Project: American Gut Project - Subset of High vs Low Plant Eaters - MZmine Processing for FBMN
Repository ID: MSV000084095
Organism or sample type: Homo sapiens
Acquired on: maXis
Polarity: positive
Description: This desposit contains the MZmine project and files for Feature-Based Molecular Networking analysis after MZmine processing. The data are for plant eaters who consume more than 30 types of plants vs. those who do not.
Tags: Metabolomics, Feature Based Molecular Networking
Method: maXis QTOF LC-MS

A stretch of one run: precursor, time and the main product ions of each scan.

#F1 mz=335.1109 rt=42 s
strong (>30%): 335.112 333.115
medium (5-30%): 197.981 200.040 158.064 240.232 138.126 147.114 151.102 206.139 221.073 273.987 233.023 313.040 248.136 306.088 270.805 173.081

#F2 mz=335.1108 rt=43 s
strong (>30%): 333.117 335.109
medium (5-30%): 281.139
weak (<5%): 286.856 332.940

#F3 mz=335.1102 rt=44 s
strong (>30%): 335.110 333.116
medium (5-30%): 248.036 207.055
weak (<5%): 142.040 163.028 120.083 245.091 276.108 275.050 214.086 109.069 170.056 195.136 328.823 184.095 318.217 135.077

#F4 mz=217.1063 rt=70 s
strong (>30%): 217.104
medium (5-30%): 144.081 163.972 119.084 97.066 122.067
weak (<5%): 117.945 141.958

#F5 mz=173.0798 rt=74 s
strong (>30%): 173.081 122.020
medium (5-30%): 120.980 90.900 167.955 111.080 125.961 150.016 131.935 149.943 169.948 132.101 126.089 88.014

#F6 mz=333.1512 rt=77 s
strong (>30%): 333.153
medium (5-30%): 331.277 268.136 209.024 191.060 260.072 101.070 267.993 235.061 271.112 89.060 331.130 144.081 185.023 116.072 132.101 155.981 308.987

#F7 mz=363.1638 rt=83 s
strong (>30%): 363.162
medium (5-30%): 305.158
weak (<5%): 167.071 238.985 241.058 293.930 318.140 361.132 191.045 192.078 322.097 174.141 320.039 217.056 174.999 321.950 189.001 285.006

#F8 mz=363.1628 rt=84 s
strong (>30%): 363.165
medium (5-30%): 305.165 339.218
weak (<5%): 361.149 79.055 305.058 151.126 168.094 316.972 299.125 361.194 136.056 195.122 255.239 307.152 317.117 222.083 284.095

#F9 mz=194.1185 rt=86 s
strong (>30%): 194.118 135.041
medium (5-30%): 147.067 165.014 140.954 164.917 170.057 153.057 154.963 170.979
weak (<5%): 83.085

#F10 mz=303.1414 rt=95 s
strong (>30%): 303.140
medium (5-30%): 148.969 187.012 275.117 187.154 156.947 197.139 261.903 263.055 277.798 301.133 218.878 273.050 280.003 186.096 231.052 291.042 83.088

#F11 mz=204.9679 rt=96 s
strong (>30%): 181.947 87.044 195.032 189.005 134.094 163.033 100.989

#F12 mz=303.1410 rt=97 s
strong (>30%): 303.140
medium (5-30%): 301.123 115.968 158.065 194.946 118.942 279.991 179.901 177.028 134.974 195.044 287.163 94.062 197.109 256.215 297.939 230.932 165.888

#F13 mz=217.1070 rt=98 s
strong (>30%): 217.104
medium (5-30%): 89.060 155.071 122.072 175.981 111.043 135.927 74.980 193.038 149.957 173.087 133.927 176.932

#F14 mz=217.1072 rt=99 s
strong (>30%): 217.104 173.079
medium (5-30%): 128.081 174.083 147.027 176.981 200.101 101.056 113.059 198.190 192.953 118.998 155.075 151.933 199.097 180.908 97.065
weak (<5%): 111.083

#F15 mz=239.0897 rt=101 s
strong (>30%): 239.090
medium (5-30%): 89.058 196.107 85.102 193.022
weak (<5%): 217.044

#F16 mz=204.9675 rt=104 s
strong (>30%): 181.040 161.066 104.008 113.037 154.003 174.066 180.950 145.016 194.952
medium (5-30%): 125.002 150.958 158.994 148.056

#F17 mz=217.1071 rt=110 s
strong (>30%): 217.104
medium (5-30%): 195.038 142.868 83.084 176.937 155.067 193.986 174.090 133.932 112.978 127.076 148.981 99.043
weak (<5%): 131.977 145.967 208.094

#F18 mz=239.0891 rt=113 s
strong (>30%): 239.089
medium (5-30%): 133.085 214.937 171.940 179.908 206.987 218.942 219.086 89.062 136.077 175.092 171.007 188.913 181.947
weak (<5%): 88.934 232.921

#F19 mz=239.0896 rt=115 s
strong (>30%): 239.093
medium (5-30%): 196.920 180.033 120.078 233.931 133.085 133.068 170.938 111.119 184.944 194.002 165.058 188.919 148.073 155.976 220.935 193.133 215.912

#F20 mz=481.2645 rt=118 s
strong (>30%): 481.260
medium (5-30%): 186.948 345.990 372.856 181.086 184.111 466.234 335.144 259.991 317.082 478.179 326.821 395.861 110.975 188.073 440.811
weak (<5%): 197.984 339.875

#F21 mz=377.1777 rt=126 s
strong (>30%): 377.179
medium (5-30%): 352.070 117.074 197.130 375.247 215.041 353.849 166.910 185.030 203.979 180.009 157.036 107.066 186.046 330.923 333.150 165.004 185.120

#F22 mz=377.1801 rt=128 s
strong (>30%): 377.179
medium (5-30%): 80.980 355.199 130.074 239.095 151.023 87.075 315.176 353.206 141.002 225.059 358.875 189.042 213.034 227.202 244.063 114.091 209.078

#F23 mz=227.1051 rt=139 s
strong (>30%): 227.105
medium (5-30%): 207.057 181.038 126.045 121.103 89.059 163.028 146.960 191.109 118.948 135.119
weak (<5%): 137.034 161.063 145.021 113.966 143.000 138.076 225.063

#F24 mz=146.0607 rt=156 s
strong (>30%): 118.066 146.059
medium (5-30%): 117.059 91.054
weak (<5%): 83.086

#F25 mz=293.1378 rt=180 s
strong (>30%): 293.138 175.121 235.125 233.117 163.137 176.149 274.216
medium (5-30%): 149.117 170.113 178.982 291.195 100.079 79.056 155.141 195.120 95.088 81.035 218.187

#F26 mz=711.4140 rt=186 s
strong (>30%): 711.414
medium (5-30%): 133.085
weak (<5%): 89.059 709.390 351.206 301.155 708.374 354.206 131.069 145.102 157.105 188.111 117.070 187.120 394.226 132.087 225.135 119.089

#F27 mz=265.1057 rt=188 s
strong (>30%): 265.107
medium (5-30%): 158.130 205.129 193.135 175.118 120.056 183.075 102.092 166.088 206.157 123.118 220.216 151.075 149.028 211.065 121.040 181.014 169.072

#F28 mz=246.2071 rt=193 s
strong (>30%): 184.168
medium (5-30%): 246.208 218.215 185.181 219.209 156.180
weak (<5%): 193.139

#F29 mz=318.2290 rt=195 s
strong (>30%): 87.044 318.231
medium (5-30%): 101.058 215.170 135.106 316.285 113.962 247.107
weak (<5%): 174.119 170.096 158.154 273.080

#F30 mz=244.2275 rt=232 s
strong (>30%): 244.226 202.218
medium (5-30%): 226.217 203.220 81.072 184.208 95.085 123.123
weak (<5%): 80.059

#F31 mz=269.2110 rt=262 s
strong (>30%): 269.208
medium (5-30%): 95.086 98.985 192.187 191.180 226.252 252.205 81.069 180.106 252.078 163.115 109.106 209.196 121.101 233.201 142.157 135.079
weak (<5%): 82.071

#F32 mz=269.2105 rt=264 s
strong (>30%): 269.209
medium (5-30%): 98.985 109.100 209.192 151.147 121.098 191.179 131.086
weak (<5%): 95.084 164.053 215.062 221.762 202.216 113.101

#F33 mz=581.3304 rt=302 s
strong (>30%): 227.201 581.330
medium (5-30%): 579.351 228.204 521.311 401.266 255.229 133.088 461.287

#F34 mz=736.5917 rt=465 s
strong (>30%): 227.201 736.594
medium (5-30%): 171.139 283.264 228.206 199.170
weak (<5%): 255.235

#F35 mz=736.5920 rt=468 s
strong (>30%): 227.201 736.590 367.358
medium (5-30%): 228.206 311.293 171.137 143.108 255.232 199.169 133.086 283.265 368.358 284.273 117.091 312.299

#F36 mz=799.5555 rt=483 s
strong (>30%): 799.553
medium (5-30%): 227.200 573.365 283.262 796.632
weak (<5%): 797.576 255.235 363.163 545.327 309.277 199.167 601.385 228.199 797.634 209.156 233.182 95.050 629.442

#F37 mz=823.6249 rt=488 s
strong (>30%): 227.202 255.232
medium (5-30%): 256.236 228.206 283.264 199.170 171.139 311.296

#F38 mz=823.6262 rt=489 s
strong (>30%): 227.201 255.233
medium (5-30%): 256.237 228.205 283.265 199.170 311.292

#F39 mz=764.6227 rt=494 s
strong (>30%): 764.625 255.233 227.202 171.138
medium (5-30%): 311.296 256.237 228.205 199.169 283.264 312.297
weak (<5%): 172.142

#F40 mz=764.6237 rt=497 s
strong (>30%): 255.233 227.202 764.626
medium (5-30%): 199.170 311.297 228.205 256.237 309.280 171.138 283.262 762.609
weak (<5%): 200.178

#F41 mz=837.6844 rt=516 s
strong (>30%): 227.201 283.264 837.688 255.232 284.267
medium (5-30%): 311.296 312.299 309.279 228.205 313.302 199.171 285.271 834.669 256.236

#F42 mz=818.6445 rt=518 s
strong (>30%): 227.202 309.280 814.610
medium (5-30%): 815.614 228.205 310.283 816.615

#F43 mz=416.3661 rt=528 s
strong (>30%): 416.367 151.076
medium (5-30%): 191.108 152.081 150.068 177.091
weak (<5%): 205.122 123.081 135.080 414.383 192.111

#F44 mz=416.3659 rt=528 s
strong (>30%): 416.366 151.076
medium (5-30%): 191.108 150.068 152.081 177.091 123.081
weak (<5%): 205.124

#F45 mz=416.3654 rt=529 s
strong (>30%): 416.365 151.076
medium (5-30%): 191.106 152.082 150.068 123.080
weak (<5%): 205.125 177.091 122.073

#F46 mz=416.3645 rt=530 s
strong (>30%): 416.365 151.076
medium (5-30%): 150.068 191.107 152.081 123.081 177.092 135.081
weak (<5%): 122.073

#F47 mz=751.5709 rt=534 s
strong (>30%): 751.570
medium (5-30%): 227.201 748.627
weak (<5%): 283.264 228.205 749.625 255.235 311.287 284.263 310.287 256.236 469.312 551.383 749.525 309.284 117.092

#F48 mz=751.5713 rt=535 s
strong (>30%): 751.569
medium (5-30%): 227.203
weak (<5%): 748.625 749.630 283.265 255.233 228.205 311.292 309.284 284.262 469.326 310.277 749.453 748.524 413.283 97.107 161.096 556.473

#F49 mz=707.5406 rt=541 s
strong (>30%): 707.542
weak (<5%): 704.612 705.602 227.201 255.228 228.200 284.266 703.534 705.486 311.300 283.260 580.409 704.499 620.535 300.176 79.056 256.239 425.296

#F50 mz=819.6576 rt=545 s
strong (>30%): 227.202 311.295 255.233 283.264
medium (5-30%): 312.299 228.205 256.237 284.268

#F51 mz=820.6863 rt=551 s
strong (>30%): 820.686 255.233 227.201 311.297 283.264
medium (5-30%): 309.279 818.665 256.237 228.206 284.263 312.301 310.283
weak (<5%): 257.238 255.189 518.976 313.310 778.560 229.217

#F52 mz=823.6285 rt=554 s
strong (>30%): 823.628
medium (5-30%): 820.686 821.685 255.229 311.294 283.263 227.204
weak (<5%): 312.297 257.225 284.267 166.088 202.810 83.084 158.089 229.204 791.547 219.107 818.565

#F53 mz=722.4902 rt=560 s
strong (>30%): 663.454 495.265 664.458 439.201 327.079 496.270 551.326
medium (5-30%): 383.140 251.047 607.386 608.393 665.461 440.218 363.168 328.083 384.149 685.428 552.336

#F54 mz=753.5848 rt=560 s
strong (>30%): 753.585
weak (<5%): 255.232 751.510 283.269 551.329 309.283 751.569 751.630 313.294 108.087 284.258 302.103 312.290 684.143 663.433 87.101 311.293 624.182

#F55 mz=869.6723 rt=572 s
strong (>30%): 869.671
medium (5-30%): 283.267
weak (<5%): 614.437 865.715 284.274 285.281 415.365 854.115 312.299 866.700 710.783 282.249 181.792 753.475 518.898

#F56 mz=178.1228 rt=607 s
strong (>30%): 178.125
medium (5-30%): 119.049 162.063 121.095 136.087

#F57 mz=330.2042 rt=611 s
strong (>30%): 207.125 124.088 165.114
medium (5-30%): 148.086 330.208 230.148 189.117 313.313 272.150 328.231 190.119 306.908 166.097 125.088 289.183 281.248 219.873 231.137

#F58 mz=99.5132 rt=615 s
strong (>30%): 97.010
medium (5-30%): 88.003 96.012 92.950 98.006 87.003 83.995

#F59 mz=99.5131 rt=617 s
strong (>30%): 97.010 87.005 96.009
medium (5-30%): 88.005 98.010

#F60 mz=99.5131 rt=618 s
strong (>30%): 97.010 96.009 87.005
medium (5-30%): 88.004
weak (<5%): 74.936

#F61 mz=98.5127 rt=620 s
strong (>30%): 96.010 87.004 97.011
medium (5-30%): 86.006 96.053 78.998 88.005 95.012 78.000 96.134
weak (<5%): 74.937

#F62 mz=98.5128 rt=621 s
strong (>30%): 96.010 87.004
medium (5-30%): 97.012 86.007 95.011 88.026 79.936 78.000 78.997

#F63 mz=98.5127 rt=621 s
strong (>30%): 96.011 87.006 97.011
medium (5-30%): 95.031 88.952 90.949 77.999

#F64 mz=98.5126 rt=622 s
strong (>30%): 96.010 87.006 86.007
medium (5-30%): 78.002 88.006 77.002
weak (<5%): 96.078

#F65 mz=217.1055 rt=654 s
strong (>30%): 217.106
medium (5-30%): 194.944 144.959 143.958 133.927 144.978 193.004 113.964 145.963 151.942 195.977
weak (<5%): 131.976 174.983

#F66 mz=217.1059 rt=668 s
strong (>30%): 217.104
medium (5-30%): 173.008 157.977 142.960 184.083 215.016 128.000 152.937 176.964 92.898 133.974 129.954 114.974 168.988

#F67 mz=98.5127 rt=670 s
strong (>30%): 87.005 96.009
medium (5-30%): 95.011 90.946

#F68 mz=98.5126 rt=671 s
strong (>30%): 96.010 87.004
medium (5-30%): 95.014 78.004 86.009
weak (<5%): 86.054

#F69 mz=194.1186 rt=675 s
strong (>30%): 194.116
medium (5-30%): 148.996 107.051 151.934 188.922 170.914 135.031 155.979 154.941

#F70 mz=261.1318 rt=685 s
strong (>30%): 261.132
medium (5-30%): 220.092 238.947 120.078 196.918
weak (<5%): 215.270 245.149

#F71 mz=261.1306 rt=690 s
strong (>30%): 261.131
medium (5-30%): 245.066 108.961 123.114
weak (<5%): 202.110 259.108

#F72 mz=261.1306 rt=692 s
strong (>30%): 261.131
medium (5-30%): 200.206 242.252 90.950 231.905 244.162 87.045 159.080
weak (<5%): 258.790 258.745

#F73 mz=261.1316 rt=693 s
strong (>30%): 261.131
medium (5-30%): 205.050 259.039

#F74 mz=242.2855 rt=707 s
strong (>30%): 242.283
medium (5-30%): 113.063 105.073 101.058
